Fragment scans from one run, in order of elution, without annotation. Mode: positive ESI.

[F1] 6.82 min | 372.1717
99.0442	100
100.0469	5
127.0323	6
173.0922	13
174.0993	7
323.1550	8

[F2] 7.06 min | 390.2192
99.0446	5
388.2020	5
390.2188	100

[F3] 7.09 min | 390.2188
91.0543	4
99.0434	4
131.0853	3
388.2022	7
390.2189	100

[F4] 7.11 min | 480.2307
85.0880	3
100.1120	100
101.1155	7
188.0529	3
480.2316	50

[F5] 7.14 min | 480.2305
100.1123	100
101.1151	6
480.2322	46

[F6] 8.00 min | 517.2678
133.0886	5
148.1120	100
149.1153	9
160.0760	6
517.2699	41

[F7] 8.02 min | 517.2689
133.0883	3
148.1119	100
149.1155	10
160.0758	8
192.1013	3
517.2702	38

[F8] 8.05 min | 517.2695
133.0887	4
148.1119	100
149.1154	10
160.0762	7
192.1020	3
517.2695	40

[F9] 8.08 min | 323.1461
104.0821	9
140.0707	5
166.0860	4
321.1663	5
323.1471	100

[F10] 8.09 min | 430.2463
86.0715	39
105.0703	3
113.0000	5
139.0153	5
164.0098	5
181.0371	15
182.0208	4
198.0637	29
318.2534	3
430.2461	100

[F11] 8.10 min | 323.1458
95.0854	3
104.0821	8
140.0705	5
166.0863	4
323.1464	100

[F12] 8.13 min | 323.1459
104.0818	8
140.0705	6
166.0865	4
323.1464	100

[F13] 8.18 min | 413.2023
87.0265	3
99.0441	100
100.0475	4
176.1426	2
229.1463	4
315.1654	8
317.1645	3
327.1837	3
413.2023	56

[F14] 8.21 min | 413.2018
99.0441	100
100.0478	5
159.1164	3
229.1469	4
315.1653	10
317.1643	3
327.1829	4
397.2836	3
413.2024	76

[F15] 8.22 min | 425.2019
87.0267	5
99.0440	100
100.0473	6
107.0855	4
241.1469	13
327.1654	24
328.1686	5
329.1637	7
425.2025	93

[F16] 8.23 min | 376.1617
84.0809	28
130.0861	100
131.0888	11
374.1654	14
376.1630	12

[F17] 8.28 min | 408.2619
86.0715	32
99.0440	7
112.9995	4
129.0700	8
139.0148	5
164.0110	4
181.0371	13
198.0636	27
228.2322	3
408.2620	100

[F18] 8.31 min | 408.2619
86.0713	34
99.0439	11
113.0001	7
129.0697	9
139.0151	5
181.0367	16
198.0640	26
228.2315	4
353.1691	4
408.2621	100

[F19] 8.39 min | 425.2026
87.0263	4
99.0441	100
100.0478	5
110.0967	4
241.1468	8
291.1888	4
327.1657	20
328.1694	4
329.1636	6
425.2022	86

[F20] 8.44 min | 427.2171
87.0265	6
99.0441	100
100.0476	7
243.1622	21
245.1596	5
293.2045	5
329.1809	26
330.1841	5
331.1783	9
427.2180	96

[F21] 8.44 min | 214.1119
87.0265	13
89.0159	7
99.0441	100
100.0473	6
110.0966	4
140.0979	11
178.0835	7
182.0998	11
210.1311	12
214.1122	98

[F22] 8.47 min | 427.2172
87.0265	9
99.0441	100
100.0476	9
243.1622	26
245.1594	7
293.2046	6
329.1809	34
330.1841	6
331.1781	11
427.2183	87

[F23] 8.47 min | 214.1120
79.0544	4
87.0265	13
89.0157	7
99.0441	97
100.0475	6
140.0979	11
178.0836	7
182.0998	13
210.1309	12
214.1123	100

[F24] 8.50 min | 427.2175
87.0265	8
99.0442	100
100.0475	8
243.1623	23
245.1595	7
293.2047	5
329.1811	31
330.1843	6
331.1783	10
427.2183	92

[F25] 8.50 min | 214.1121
81.0702	4
87.0266	13
89.0157	6
99.0441	100
100.0478	5
140.0978	10
178.0836	7
182.0996	11
210.1310	11
214.1122	96

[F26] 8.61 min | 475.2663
93.0698	4
99.0442	10
104.1068	9
107.0861	4
109.1013	5
121.1011	4
147.1165	4
159.1171	3
184.0728	4
475.2668	100

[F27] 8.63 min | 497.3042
86.0967	5
104.1070	100
105.1106	6
109.1012	4
132.1017	21
184.0740	3
224.1109	2
280.1746	3
397.2502	2
497.3051	17

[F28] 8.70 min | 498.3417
86.0968	4
95.0858	3
104.1070	90
105.1103	5
132.1017	18
210.0944	6
266.1574	4
498.3426	100

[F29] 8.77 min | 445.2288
99.0442	100
100.0476	5
208.1687	4
235.1305	20
244.1468	5
347.1917	55
348.1947	10
349.1891	19
413.2029	7
445.2285	43

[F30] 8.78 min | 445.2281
99.0442	100
100.0477	5
235.1303	29
244.1465	6
253.1416	5
347.1917	55
348.1953	11
349.1891	19
413.2030	7
445.2290	36

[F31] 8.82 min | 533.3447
319.2229	6
351.1780	7
458.2058	6
475.2328	16
476.2389	8
477.2334	9
515.3358	9
530.2745	9
531.2801	7
533.3447	100

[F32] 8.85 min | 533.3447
184.0730	7
351.1775	6
475.2339	18
476.2366	9
477.2341	8
497.3228	6
515.3353	12
530.2781	13
531.2822	11
533.3459	100

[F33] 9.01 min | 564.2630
318.3016	5
380.1966	50
381.2012	10
382.1943	16
562.2498	10
564.2629	100

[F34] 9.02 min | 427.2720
99.0442	100
100.0477	5
262.2165	10
293.2591	3
298.1931	10
300.1908	3
329.2356	63
330.2383	13
331.2329	20
427.2721	55

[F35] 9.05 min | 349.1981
87.0557	7
104.0817	12
105.0700	4
107.0857	3
111.0800	4
121.1005	4
314.1947	4
330.1877	5
332.2052	8
349.1988	100

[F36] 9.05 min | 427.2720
99.0442	100
100.0474	6
262.2162	10
293.2592	4
298.1933	13
300.1918	4
329.2354	75
330.2389	13
331.2331	22
427.2722	59

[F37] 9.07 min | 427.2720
99.0443	100
100.0475	5
262.2165	10
270.1979	3
298.1933	12
300.1912	4
329.2354	66
330.2391	14
331.2332	21
427.2729	55

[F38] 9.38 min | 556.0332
155.0104	18
168.0341	100
170.0311	54
201.9949	33
203.9920	27
282.0658	83
284.0632	45
313.2749	17
316.0269	23
318.0232	21

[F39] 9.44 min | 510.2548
99.0443	100
100.0481	5
129.0482	8
248.2010	10
256.1827	5
284.1779	14
412.2184	50
413.2216	13
414.2162	16
510.2550	65

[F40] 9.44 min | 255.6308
79.0541	4
86.0063	12
91.0547	3
93.0699	4
98.0060	30
99.0441	100
100.0477	5
105.0700	5
129.0482	27
192.1119	6

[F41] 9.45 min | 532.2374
289.1713	3
412.2038	3
475.2324	10
476.2358	3
477.2328	5
530.2769	9
532.2374	100

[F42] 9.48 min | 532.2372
154.0502	2
289.1703	3
434.2019	2
475.2327	9
476.2350	2
477.2339	3
530.2749	8
532.2375	100

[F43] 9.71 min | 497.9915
130.0417	9
166.0182	12
184.0730	25
201.9949	100
203.9918	87
205.9890	18
381.9697	39
383.9666	68
385.9640	40
496.3398	17

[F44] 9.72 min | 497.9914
130.0418	9
166.0183	13
184.0732	14
201.9948	100
203.9919	92
205.9890	19
381.9694	36
383.9663	61
385.9635	36
496.3394	9

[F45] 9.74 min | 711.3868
332.3164	14
333.3201	3
367.1879	100
368.1919	23
369.1947	3
385.2740	2
674.8587	3
675.3634	2

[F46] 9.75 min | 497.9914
130.0418	9
166.0183	14
184.0733	7
201.9949	100
203.9920	88
205.9889	19
381.9694	34
383.9663	59
384.9696	7
385.9636	34

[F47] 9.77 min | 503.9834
168.0150	13
203.9918	67
204.9955	13
205.9891	100
207.9857	21
385.9635	21
386.9675	20
387.9610	94
388.9644	13
389.9577	16

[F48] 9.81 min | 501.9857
168.0153	12
201.9951	22
203.9918	100
204.9951	10
205.9891	67
383.9663	10
384.9700	12
385.9639	93
386.9676	11
387.9611	33

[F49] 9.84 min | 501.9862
168.0154	12
201.9952	21
203.9920	100
204.9956	12
205.9890	62
357.9688	9
384.9700	11
385.9637	88
386.9670	11
387.9617	30

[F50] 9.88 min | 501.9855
168.0156	13
201.9948	24
203.9922	100
204.9956	11
205.9889	69
384.9708	13
385.9641	89
386.9669	12
387.9617	30
499.3489	11

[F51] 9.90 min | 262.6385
69.0703	4
93.0702	4
98.0060	10
99.0441	100
100.0478	5
105.0702	4
119.0861	4
129.0480	8
199.1201	34
200.1190	11

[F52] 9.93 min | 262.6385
69.0704	5
93.0701	5
98.0058	10
99.0440	100
100.0476	5
105.0698	4
107.0857	4
129.0478	8
199.1198	36
200.1186	12

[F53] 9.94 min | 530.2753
99.0441	100
100.0473	22
263.2199	11
300.1903	14
301.1942	13
428.2320	11
429.2346	48
430.2318	14
527.2719	76
528.2701	39

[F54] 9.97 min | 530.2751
99.0441	100
100.0474	23
263.2199	11
300.1910	16
301.1936	17
428.2318	13
429.2343	56
430.2314	15
527.2709	86
528.2696	43

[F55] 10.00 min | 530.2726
99.0442	100
100.0477	20
262.2166	10
300.1909	18
301.1934	20
428.2314	14
429.2344	56
430.2317	16
527.2713	82
528.2695	41

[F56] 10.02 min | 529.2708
99.0441	100
100.0475	10
262.2166	15
300.1905	31
301.1937	8
398.2277	7
428.2313	65
429.2342	23
526.2686	81
527.2709	46

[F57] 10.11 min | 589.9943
201.9949	100
203.9920	83
205.9892	15
288.0321	8
290.0292	7
316.0268	80
317.0298	9
318.0237	66
320.0213	12
589.9953	8

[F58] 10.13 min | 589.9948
201.9948	100
203.9919	81
205.9892	15
288.0322	8
316.0267	78
317.0304	9
318.0238	64
319.0276	7
320.0209	11
589.9946	8

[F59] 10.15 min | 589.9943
201.9947	100
203.9917	84
205.9889	17
288.0316	10
290.0290	8
316.0264	77
317.0297	9
318.0235	63
320.0209	11
589.9943	9

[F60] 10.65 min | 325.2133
95.0853	3
325.2138	100

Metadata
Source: Callyspongia (sponge)
Run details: setting: Solomon Islands; extract: dichloromethane-methanol (1:1); method: C18 reversed phase, positive ESI, Bruker ImpactII Qq-TOF; material: frozen sponge tissue
Study: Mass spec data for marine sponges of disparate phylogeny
